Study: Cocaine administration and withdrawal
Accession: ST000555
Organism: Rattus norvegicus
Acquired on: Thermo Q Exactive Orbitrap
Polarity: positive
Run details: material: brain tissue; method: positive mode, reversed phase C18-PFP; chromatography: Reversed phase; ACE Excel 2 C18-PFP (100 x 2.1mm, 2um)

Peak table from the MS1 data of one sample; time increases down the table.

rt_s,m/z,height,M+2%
167,161.1,9.0e4,-
167,531.6,6.3e4,-
167,745.7,4.7e4,-
167,719.6,4.7e4,-
167,279.3,3.9e4,-
167,571.9,3.4e4,-
167,494.4,3.4e4,-
167,632.3,3.3e4,-
167,861.7,3.2e4,-
168,742.7,8.7e4,-
168,619.8,8.6e4,-
168,536.1,7.5e4,-
168,321.3,5.5e4,-
168,753.0,5.1e4,-
168,626.5,4.2e4,-
168,604.7,4.2e4,-
168,714.1,3.8e4,-
168,848.5,3.6e4,-
168,791.2,3.5e4,-
168,613.1,1.1e5,-
168,816.8,1.1e5,-
168,875.2,8.2e4,-
168,869.4,6.7e4,-
168,751.1,6.3e4,-
168,734.3,5.6e4,-
168,681.7,4.2e4,-
168,758.8,4.1e4,-
168,393.4,3.4e4,-
168,493.5,9.3e4,-
168,563.5,7.8e4,-
168,986.7,7.4e4,-
168,95.5,5.8e4,-
168,804.2,5.5e4,-
168,371.1,5.3e4,-
168,874.2,5.0e4,-
168,756.5,3.6e4,-
168,402.3,3.5e4,-
169,882.3,1.0e5,-
169,522.0,1.0e5,-
169,440.3,5.5e4,-
169,257.2,4.3e4,-
169,600.7,4.0e4,-
169,664.6,4.0e4,-
169,786.1,3.4e4,-
169,672.9,1.1e5,-
169,545.8,9.8e4,-
169,556.6,8.2e4,-
169,762.0,7.5e4,-
169,614.6,7.3e4,-
169,873.5,6.3e4,-
169,340.3,5.9e4,-
169,194.2,4.5e4,-
169,430.3,4.0e4,-
169,931.2,4.0e4,-
169,773.7,3.9e4,-
169,597.1,3.5e4,-
169,701.2,3.5e4,-
169,719.0,3.5e4,-
169,341.4,3.4e4,-
169,217.1,3.3e4,-
169,702.1,3.2e4,-
169,558.5,3.2e4,-
170,651.8,1.3e5,-
170,733.4,1.1e5,-
170,950.3,9.9e4,-
170,768.3,9.1e4,-
170,896.7,8.2e4,-
170,454.4,8.0e4,-
170,339.3,7.8e4,-
170,610.2,7.4e4,-
170,615.0,7.2e4,-
170,206.9,6.2e4,-
170,741.5,6.1e4,-
170,709.6,5.4e4,-
170,486.1,5.0e4,-
170,694.4,4.7e4,-
170,373.2,4.2e4,-
170,648.8,4.0e4,-
170,569.5,4.0e4,-
170,244.2,4.0e4,-
170,606.1,3.9e4,-
170,598.6,3.4e4,-
170,596.2,3.4e4,-
170,736.2,3.3e4,-
170,96.0,1.4e5,-
170,673.3,1.2e5,-
170,271.1,1.1e5,-
170,524.2,9.2e4,-
170,532.5,8.2e4,-
170,829.2,7.0e4,-
170,681.0,6.7e4,-
170,408.0,5.9e4,-
170,637.1,5.2e4,-
170,867.9,4.0e4,-
170,738.1,3.9e4,-
170,764.4,3.9e4,-
170,426.3,3.9e4,-
170,332.1,3.5e4,-
170,741.9,3.3e4,-
170,315.1,3.3e4,-
